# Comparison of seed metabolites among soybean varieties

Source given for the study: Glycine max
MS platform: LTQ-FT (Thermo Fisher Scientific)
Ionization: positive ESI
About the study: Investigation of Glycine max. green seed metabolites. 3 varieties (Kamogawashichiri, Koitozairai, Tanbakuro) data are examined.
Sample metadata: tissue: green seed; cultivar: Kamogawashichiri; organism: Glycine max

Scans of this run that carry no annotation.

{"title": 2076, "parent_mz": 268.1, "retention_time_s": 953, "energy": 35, "peak_list": [[88.0, 5], [116.0, 5], [134.1, 100], [135.1, 4], [222.1, 1], [240.1, 2], [250.1, 65], [251.3, 11]]}

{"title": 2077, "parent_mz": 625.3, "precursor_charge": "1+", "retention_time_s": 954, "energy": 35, "peak_list": [[195.0, 2], [219.4, 1], [238.2, 2], [278.1, 1], [292.3, 2], [322.2, 2], [354.3, 2], [363.3, 2], [364.3, 2], [368.4, 1], [379.3, 2], [381.3, 9], [395.3, 15], [396.2, 4], [411.2, 8], [413.2, 60], [414.3, 14], [450.6, 2], [451.5, 2], [500.9, 2], [558.3, 1], [562.0, 2], [568.8, 2], [593.3, 10], [594.4, 5], [605.9, 3], [607.4, 100], [608.5, 30]]}

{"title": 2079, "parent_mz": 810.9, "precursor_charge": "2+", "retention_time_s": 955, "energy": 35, "peak_list": [[308.3, 4], [538.4, 2], [626.4, 2], [666.1, 19], [667.1, 3], [671.2, 2], [680.1, 61], [681.1, 14], [722.7, 18], [723.7, 3], [727.7, 7], [736.6, 100], [737.6, 18], [738.6, 3], [788.2, 18], [793.3, 6], [794.2, 4], [994.4, 3], [995.6, 2], [1065.6, 10], [1066.5, 4], [1067.5, 3], [1164.6, 22], [1165.7, 13], [1166.8, 3], [1221.7, 8], [1222.6, 7], [1223.7, 2]]}

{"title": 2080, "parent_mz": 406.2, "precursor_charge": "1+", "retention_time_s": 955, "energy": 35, "peak_list": [[259.2, 100], [260.2, 12], [277.1, 9], [317.1, 2], [388.3, 2]]}

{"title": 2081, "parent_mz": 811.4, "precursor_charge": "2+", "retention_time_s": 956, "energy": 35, "peak_list": [[308.3, 2], [538.5, 3], [665.9, 11], [666.6, 10], [680.2, 58], [681.2, 12], [682.1, 3], [722.7, 18], [723.5, 3], [727.6, 3], [728.6, 4], [736.6, 100], [737.5, 18], [738.2, 4], [787.9, 10], [788.7, 8], [789.7, 4], [793.2, 9], [994.6, 5], [1065.7, 7], [1066.6, 4], [1164.6, 17], [1165.6, 11], [1166.8, 4], [1181.9, 2], [1221.7, 6], [1222.7, 6], [1223.6, 2]]}

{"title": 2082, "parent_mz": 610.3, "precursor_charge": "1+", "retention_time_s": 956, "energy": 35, "peak_list": [[174.3, 2], [192.2, 2], [195.2, 13], [196.2, 3], [224.3, 2], [236.1, 7], [336.5, 2], [348.3, 2], [365.3, 13], [366.3, 6], [368.2, 11], [369.2, 2], [380.3, 2], [381.3, 2], [395.3, 4], [397.2, 100], [398.4, 22], [399.5, 3], [436.3, 12], [437.4, 3], [448.3, 89], [449.3, 20], [450.4, 4], [577.4, 24], [578.5, 7], [591.3, 3], [592.3, 3], [594.4, 2]]}

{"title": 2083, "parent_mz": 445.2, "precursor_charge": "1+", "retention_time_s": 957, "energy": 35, "peak_list": [[201.3, 1], [217.2, 23], [229.2, 3], [284.3, 1], [285.2, 2], [302.2, 2], [330.2, 100], [331.3, 7], [427.3, 37], [428.4, 4]]}

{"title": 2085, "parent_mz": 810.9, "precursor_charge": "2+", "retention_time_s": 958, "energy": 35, "peak_list": [[308.3, 2], [665.9, 11], [666.6, 9], [671.3, 2], [680.1, 63], [681.2, 13], [722.6, 12], [723.3, 5], [724.1, 2], [727.7, 6], [728.7, 3], [736.6, 100], [737.5, 20], [788.2, 16], [789.1, 6], [792.9, 4], [793.7, 6], [994.5, 6], [995.7, 2], [1065.5, 10], [1066.5, 4], [1164.6, 17], [1165.6, 10], [1166.6, 5], [1221.6, 9], [1222.6, 6], [1223.7, 2], [1358.9, 2]]}

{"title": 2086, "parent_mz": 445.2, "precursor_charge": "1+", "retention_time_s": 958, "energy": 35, "peak_list": [[217.2, 19], [229.2, 3], [284.6, 2], [285.3, 1], [302.3, 2], [312.3, 1], [330.2, 100], [331.3, 8], [427.3, 32], [428.4, 4]]}

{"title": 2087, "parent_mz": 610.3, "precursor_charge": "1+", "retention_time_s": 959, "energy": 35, "peak_list": [[174.1, 2], [192.3, 2], [195.2, 15], [224.3, 2], [236.1, 6], [237.2, 3], [336.3, 2], [348.3, 2], [365.3, 11], [366.3, 2], [368.3, 8], [369.3, 2], [395.3, 4], [397.3, 100], [398.4, 24], [399.4, 3], [413.2, 2], [434.3, 2], [436.3, 12], [448.3, 91], [449.2, 22], [450.3, 4], [577.4, 18], [578.4, 8], [579.4, 2], [591.8, 3], [592.5, 4], [593.4, 2]]}

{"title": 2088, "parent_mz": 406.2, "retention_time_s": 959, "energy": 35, "peak_list": [[189.1, 2], [207.1, 3], [219.3, 2], [225.1, 1], [249.2, 2], [259.2, 100], [260.3, 14], [277.2, 7], [278.1, 1], [317.2, 2], [335.1, 1], [353.0, 5], [387.1, 2], [388.1, 4], [389.1, 2], [391.6, 1]]}

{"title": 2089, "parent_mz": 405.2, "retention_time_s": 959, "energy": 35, "peak_list": [[165.0, 2], [189.2, 1], [207.2, 4], [219.3, 2], [225.1, 1], [231.1, 1], [249.1, 3], [259.2, 100], [277.2, 8], [299.2, 1], [317.2, 5], [335.1, 1], [353.1, 5], [369.7, 2], [386.9, 2], [388.3, 4]]}

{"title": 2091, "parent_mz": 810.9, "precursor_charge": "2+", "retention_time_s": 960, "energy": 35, "peak_list": [[308.3, 4], [456.4, 2], [538.3, 2], [609.5, 2], [666.2, 17], [667.1, 5], [680.1, 55], [681.0, 16], [722.4, 8], [723.0, 9], [727.9, 5], [736.7, 100], [737.6, 22], [780.6, 3], [788.0, 9], [788.6, 9], [793.3, 9], [794.3, 4], [994.6, 3], [995.5, 3], [1065.6, 9], [1066.6, 4], [1164.7, 21], [1165.6, 9], [1166.8, 5], [1221.7, 9], [1222.7, 4], [1223.6, 3]]}

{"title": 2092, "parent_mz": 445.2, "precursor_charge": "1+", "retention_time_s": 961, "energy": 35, "peak_list": [[217.2, 22], [229.1, 3], [284.3, 1], [285.1, 2], [302.1, 2], [330.2, 100], [331.3, 7], [427.3, 35], [428.4, 5]]}

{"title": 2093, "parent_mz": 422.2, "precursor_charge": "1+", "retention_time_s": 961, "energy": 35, "peak_list": [[181.3, 2], [207.2, 25], [225.1, 62], [227.1, 2], [228.3, 2], [238.1, 2], [239.1, 3], [243.1, 10], [260.2, 4], [288.6, 2], [301.1, 3], [340.8, 2], [355.2, 7], [355.9, 2], [360.8, 2], [364.2, 5], [378.4, 2], [384.3, 4], [385.6, 5], [386.8, 64], [388.9, 2], [391.0, 9], [397.9, 2], [401.0, 3], [402.3, 4], [403.4, 15], [404.7, 100], [405.5, 5]]}

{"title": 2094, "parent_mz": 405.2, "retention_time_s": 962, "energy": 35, "peak_list": [[144.3, 1], [165.1, 5], [189.1, 8], [191.2, 2], [207.2, 22], [219.3, 2], [225.0, 8], [226.8, 2], [230.4, 2], [231.2, 3], [243.1, 3], [248.2, 2], [249.2, 21], [259.3, 100], [265.2, 1], [266.1, 2], [277.1, 10], [317.3, 3], [335.2, 8], [351.3, 1], [353.1, 27], [385.6, 3], [386.4, 6], [387.3, 9], [388.1, 6], [388.8, 3], [394.7, 2], [395.4, 2]]}

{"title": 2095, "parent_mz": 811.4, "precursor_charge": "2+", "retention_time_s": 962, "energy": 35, "peak_list": [[308.3, 3], [609.6, 2], [666.2, 14], [667.1, 5], [671.6, 2], [680.1, 62], [681.2, 11], [722.8, 19], [723.7, 4], [727.7, 4], [736.7, 100], [737.6, 23], [780.4, 2], [788.2, 18], [789.1, 5], [793.3, 10], [794.3, 3], [795.4, 2], [994.6, 5], [995.6, 2], [1065.6, 8], [1066.6, 5], [1164.6, 21], [1165.7, 11], [1166.8, 3], [1167.7, 2], [1221.7, 9], [1222.7, 5]]}

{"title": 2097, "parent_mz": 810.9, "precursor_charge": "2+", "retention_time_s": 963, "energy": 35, "peak_list": [[439.2, 5], [456.4, 6], [538.3, 4], [657.7, 5], [666.2, 32], [667.1, 5], [679.8, 51], [680.6, 60], [722.6, 24], [723.6, 7], [727.7, 11], [728.6, 6], [736.4, 84], [737.1, 100], [738.1, 6], [788.2, 24], [789.1, 12], [793.2, 15], [994.7, 7], [1065.5, 16], [1066.7, 8], [1067.6, 6], [1164.7, 32], [1165.7, 17], [1166.8, 5], [1221.7, 14], [1222.7, 10], [1223.7, 6]]}

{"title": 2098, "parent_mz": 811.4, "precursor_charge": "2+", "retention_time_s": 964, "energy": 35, "peak_list": [[439.0, 2], [456.4, 2], [626.4, 2], [665.9, 11], [666.6, 10], [680.1, 61], [681.0, 12], [722.4, 8], [723.2, 7], [727.7, 6], [728.4, 3], [736.6, 100], [737.5, 20], [788.3, 22], [789.5, 2], [793.6, 8], [994.5, 4], [995.6, 3], [1065.5, 8], [1066.5, 4], [1164.6, 17], [1165.6, 10], [1166.7, 4], [1167.7, 2], [1221.6, 8], [1222.7, 5], [1223.8, 2], [1358.9, 2]]}

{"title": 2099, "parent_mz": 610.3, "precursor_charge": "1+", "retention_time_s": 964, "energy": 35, "peak_list": [[174.2, 3], [192.3, 3], [195.2, 16], [205.3, 2], [224.2, 3], [236.1, 8], [336.5, 3], [365.2, 13], [366.2, 5], [368.2, 9], [369.4, 2], [380.3, 2], [395.3, 4], [397.3, 100], [398.3, 26], [399.4, 3], [413.3, 2], [434.2, 3], [436.2, 15], [437.3, 3], [448.3, 93], [449.3, 22], [450.3, 3], [577.4, 24], [578.4, 8], [579.4, 2], [592.4, 2], [593.4, 2]]}

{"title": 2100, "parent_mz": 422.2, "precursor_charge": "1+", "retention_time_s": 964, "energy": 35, "peak_list": [[195.5, 14], [198.9, 8], [207.2, 17], [213.2, 9], [225.1, 73], [243.2, 33], [277.3, 11], [293.7, 11], [294.4, 8], [310.3, 10], [331.9, 8], [354.9, 28], [355.5, 11], [359.0, 15], [364.2, 9], [376.3, 12], [379.3, 10], [384.9, 8], [385.8, 21], [386.9, 69], [391.0, 25], [393.8, 9], [398.6, 17], [401.2, 9], [403.1, 46], [404.5, 100], [405.3, 72], [412.5, 12]]}

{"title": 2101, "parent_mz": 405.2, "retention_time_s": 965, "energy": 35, "peak_list": [[133.1, 4], [165.2, 25], [180.2, 3], [189.1, 21], [207.2, 63], [208.6, 3], [224.9, 7], [226.3, 3], [227.0, 3], [231.1, 8], [248.4, 11], [249.1, 47], [259.2, 100], [266.2, 10], [277.1, 3], [287.8, 5], [305.2, 3], [316.4, 3], [317.2, 3], [335.1, 13], [353.0, 55], [359.4, 4], [369.1, 5], [386.3, 4], [387.4, 6], [388.1, 5], [389.0, 6], [393.0, 8]]}

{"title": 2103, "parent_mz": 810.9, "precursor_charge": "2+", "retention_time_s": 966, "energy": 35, "peak_list": [[308.2, 6], [456.3, 3], [538.5, 3], [665.9, 12], [666.6, 15], [680.1, 94], [681.0, 18], [722.7, 24], [723.5, 5], [727.8, 11], [728.5, 3], [736.4, 80], [737.1, 100], [738.1, 7], [788.1, 28], [789.3, 8], [793.4, 14], [794.2, 5], [994.6, 9], [995.8, 4], [1065.6, 14], [1066.7, 5], [1164.7, 31], [1165.7, 24], [1166.7, 5], [1221.7, 13], [1222.7, 9], [1223.8, 5]]}

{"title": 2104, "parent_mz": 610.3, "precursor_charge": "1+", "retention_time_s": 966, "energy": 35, "peak_list": [[174.1, 2], [192.2, 2], [195.2, 18], [224.2, 2], [236.3, 7], [254.3, 2], [336.3, 2], [365.3, 12], [366.4, 4], [368.3, 13], [369.3, 2], [381.3, 2], [395.4, 3], [397.3, 93], [398.3, 24], [399.5, 4], [404.3, 4], [413.4, 3], [434.2, 6], [436.3, 16], [437.2, 3], [448.3, 100], [449.3, 22], [450.4, 4], [577.4, 28], [578.4, 7], [591.4, 3], [592.4, 3]]}

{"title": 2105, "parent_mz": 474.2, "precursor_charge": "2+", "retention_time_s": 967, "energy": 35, "peak_list": [[286.3, 10], [355.3, 12], [401.9, 4], [406.8, 5], [415.8, 20], [416.5, 5], [424.7, 8], [425.4, 4], [431.0, 12], [442.2, 7], [442.9, 6], [443.6, 4], [451.6, 21], [452.7, 7], [456.5, 37], [457.3, 7], [460.4, 100], [461.4, 9], [465.5, 75], [593.3, 3], [595.4, 6], [662.3, 6], [761.3, 8], [830.4, 14], [831.4, 7], [832.5, 3], [848.5, 10], [849.5, 4]]}

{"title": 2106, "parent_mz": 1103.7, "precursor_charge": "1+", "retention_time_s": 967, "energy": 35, "peak_list": [[339.4, 7], [391.2, 4], [485.3, 10], [486.3, 12], [504.3, 5], [536.3, 8], [607.3, 9], [608.3, 4], [632.3, 5], [633.3, 4], [647.5, 27], [648.5, 6], [665.4, 100], [666.4, 39], [667.5, 11], [834.4, 5], [859.3, 6], [874.1, 5], [891.5, 7], [892.4, 15], [893.4, 9], [1043.4, 26], [1044.5, 29], [1045.5, 12], [1073.7, 5], [1083.6, 17], [1084.7, 13], [1085.8, 6]]}

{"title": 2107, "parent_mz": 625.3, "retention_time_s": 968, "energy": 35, "peak_list": [[188.2, 6], [189.1, 2], [195.2, 5], [205.1, 14], [206.0, 2], [225.2, 2], [319.2, 2], [322.3, 2], [329.6, 2], [349.3, 2], [381.4, 9], [382.4, 2], [383.2, 2], [395.4, 17], [396.5, 5], [411.3, 7], [412.5, 4], [413.3, 45], [414.3, 10], [422.5, 2], [448.3, 4], [577.9, 2], [593.4, 16], [594.3, 6], [595.1, 2], [607.3, 100], [608.5, 30], [609.5, 4]]}

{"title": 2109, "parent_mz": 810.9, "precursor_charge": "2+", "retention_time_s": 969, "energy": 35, "peak_list": [[308.2, 5], [439.4, 6], [666.2, 34], [667.1, 5], [671.4, 4], [680.1, 90], [680.9, 17], [722.6, 24], [723.6, 5], [727.7, 9], [728.6, 5], [736.4, 100], [737.1, 92], [738.0, 9], [780.6, 5], [788.2, 32], [789.2, 7], [793.2, 11], [794.0, 6], [994.6, 8], [1065.5, 15], [1066.5, 7], [1164.6, 32], [1165.7, 23], [1166.8, 8], [1221.7, 14], [1222.7, 9], [1223.6, 4]]}

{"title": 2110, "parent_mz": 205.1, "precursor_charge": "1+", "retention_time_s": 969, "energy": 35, "peak_list": [[188.1, 100], [189.2, 10]]}

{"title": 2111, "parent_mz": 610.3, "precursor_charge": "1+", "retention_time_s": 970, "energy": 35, "peak_list": [[174.2, 2], [195.2, 18], [196.2, 2], [205.1, 3], [224.2, 4], [236.3, 7], [337.3, 2], [365.3, 13], [366.3, 5], [368.3, 14], [369.3, 3], [380.3, 2], [395.3, 4], [397.3, 100], [398.4, 23], [399.4, 3], [413.3, 2], [434.3, 4], [436.1, 12], [437.2, 3], [448.3, 99], [449.3, 27], [450.4, 5], [577.3, 26], [578.3, 8], [591.4, 2], [592.3, 3], [593.4, 3]]}

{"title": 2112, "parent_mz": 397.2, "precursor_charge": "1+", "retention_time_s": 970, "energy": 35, "peak_list": [[158.1, 8], [176.2, 6], [182.3, 1], [188.1, 1], [193.1, 37], [194.2, 3], [205.2, 8], [253.0, 1], [262.4, 3], [265.6, 1], [275.8, 3], [280.0, 1], [289.4, 2], [290.0, 2], [293.2, 3], [304.1, 1], [308.2, 1], [320.5, 1], [335.2, 3], [343.2, 1], [354.2, 1], [361.1, 20], [362.2, 4], [367.4, 2], [377.3, 3], [379.1, 100], [380.4, 2], [384.0, 3]]}

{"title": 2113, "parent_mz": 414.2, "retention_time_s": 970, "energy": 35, "peak_list": [[205.3, 2], [206.2, 1], [233.2, 1], [283.4, 1], [284.9, 2], [307.1, 2], [308.1, 1], [333.5, 1], [345.9, 4], [379.0, 53], [395.2, 3], [396.4, 23], [397.0, 100], [398.1, 1], [401.1, 2], [403.9, 1], [407.7, 1]]}

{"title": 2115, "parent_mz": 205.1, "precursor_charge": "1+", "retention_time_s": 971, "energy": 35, "peak_list": [[188.1, 100], [189.1, 12]]}

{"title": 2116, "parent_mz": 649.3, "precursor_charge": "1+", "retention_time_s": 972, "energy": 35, "peak_list": [[188.2, 35], [205.1, 100]]}

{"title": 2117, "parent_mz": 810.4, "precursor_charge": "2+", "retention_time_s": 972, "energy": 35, "peak_list": [[308.4, 2], [439.3, 3], [666.1, 20], [667.1, 3], [671.2, 2], [679.9, 35], [680.6, 39], [681.4, 6], [722.7, 17], [723.6, 3], [727.8, 5], [728.5, 3], [736.7, 100], [737.6, 21], [788.0, 8], [788.6, 12], [793.4, 8], [794.1, 4], [994.5, 4], [995.5, 2], [1065.5, 8], [1066.6, 5], [1164.6, 18], [1165.6, 10], [1166.6, 6], [1221.7, 10], [1222.7, 5], [1223.8, 3]]}

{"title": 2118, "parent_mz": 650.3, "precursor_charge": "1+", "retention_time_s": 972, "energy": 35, "peak_list": [[188.2, 36], [189.3, 3], [205.1, 100], [206.2, 12]]}

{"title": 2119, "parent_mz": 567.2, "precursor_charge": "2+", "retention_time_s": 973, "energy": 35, "peak_list": [[205.1, 13], [286.3, 6], [355.3, 13], [442.6, 4], [451.2, 4], [456.4, 100], [457.3, 12], [458.4, 3], [465.4, 43], [466.2, 4], [469.5, 4], [486.9, 18], [491.9, 8], [500.7, 81], [501.5, 38], [509.0, 5], [544.3, 6], [549.6, 11], [553.5, 22], [779.5, 6], [812.4, 6], [814.4, 3], [848.4, 9], [929.4, 42], [930.5, 16], [931.5, 5], [1000.4, 11], [1001.6, 5]]}

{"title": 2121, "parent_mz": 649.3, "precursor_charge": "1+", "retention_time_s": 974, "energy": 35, "peak_list": [[188.2, 41], [205.2, 100]]}

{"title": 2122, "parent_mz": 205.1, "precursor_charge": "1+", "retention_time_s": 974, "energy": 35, "peak_list": [[188.2, 100], [189.1, 9]]}

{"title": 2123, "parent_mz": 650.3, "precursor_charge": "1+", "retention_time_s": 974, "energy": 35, "peak_list": [[188.1, 37], [189.2, 2], [205.1, 100], [206.1, 7]]}

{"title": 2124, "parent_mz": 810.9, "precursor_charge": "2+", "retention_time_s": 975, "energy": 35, "peak_list": [[308.2, 2], [538.3, 2], [657.6, 3], [666.2, 16], [667.2, 3], [671.8, 3], [680.1, 59], [681.0, 8], [681.6, 3], [722.6, 12], [727.6, 6], [736.7, 100], [737.6, 15], [788.1, 16], [789.0, 3], [793.4, 9], [794.4, 4], [994.6, 5], [995.7, 3], [1065.5, 7], [1066.6, 5], [1136.6, 2], [1164.6, 21], [1165.6, 10], [1166.6, 5], [1221.6, 6], [1222.7, 4], [1223.8, 2]]}

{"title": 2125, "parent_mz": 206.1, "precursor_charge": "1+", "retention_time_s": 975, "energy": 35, "peak_list": [[188.1, 100], [189.2, 12]]}

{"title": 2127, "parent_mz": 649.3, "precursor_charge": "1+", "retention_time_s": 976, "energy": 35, "peak_list": [[188.1, 36], [205.1, 100]]}

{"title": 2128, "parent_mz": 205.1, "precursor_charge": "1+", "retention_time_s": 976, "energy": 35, "peak_list": [[188.1, 100], [189.1, 10]]}

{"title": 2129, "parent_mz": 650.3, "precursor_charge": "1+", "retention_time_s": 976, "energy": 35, "peak_list": [[188.2, 35], [189.2, 2], [205.1, 100], [206.2, 7]]}

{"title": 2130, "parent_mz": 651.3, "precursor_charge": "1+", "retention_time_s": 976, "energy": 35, "peak_list": [[188.1, 34], [189.1, 9], [205.1, 100], [206.1, 21]]}

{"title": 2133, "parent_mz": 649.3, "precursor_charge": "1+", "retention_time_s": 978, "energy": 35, "peak_list": [[188.2, 41], [205.2, 100]]}

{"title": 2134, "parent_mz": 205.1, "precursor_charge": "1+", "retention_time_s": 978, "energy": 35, "peak_list": [[188.1, 100], [189.1, 11]]}

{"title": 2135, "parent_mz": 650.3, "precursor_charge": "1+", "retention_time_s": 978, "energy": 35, "peak_list": [[188.1, 36], [189.2, 3], [205.1, 100], [206.2, 8]]}

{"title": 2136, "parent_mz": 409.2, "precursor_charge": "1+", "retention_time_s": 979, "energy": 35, "peak_list": [[146.2, 3], [188.1, 36], [205.1, 100], [390.2, 1]]}

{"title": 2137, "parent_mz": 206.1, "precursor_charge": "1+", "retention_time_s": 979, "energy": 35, "peak_list": [[188.1, 100], [189.1, 12]]}
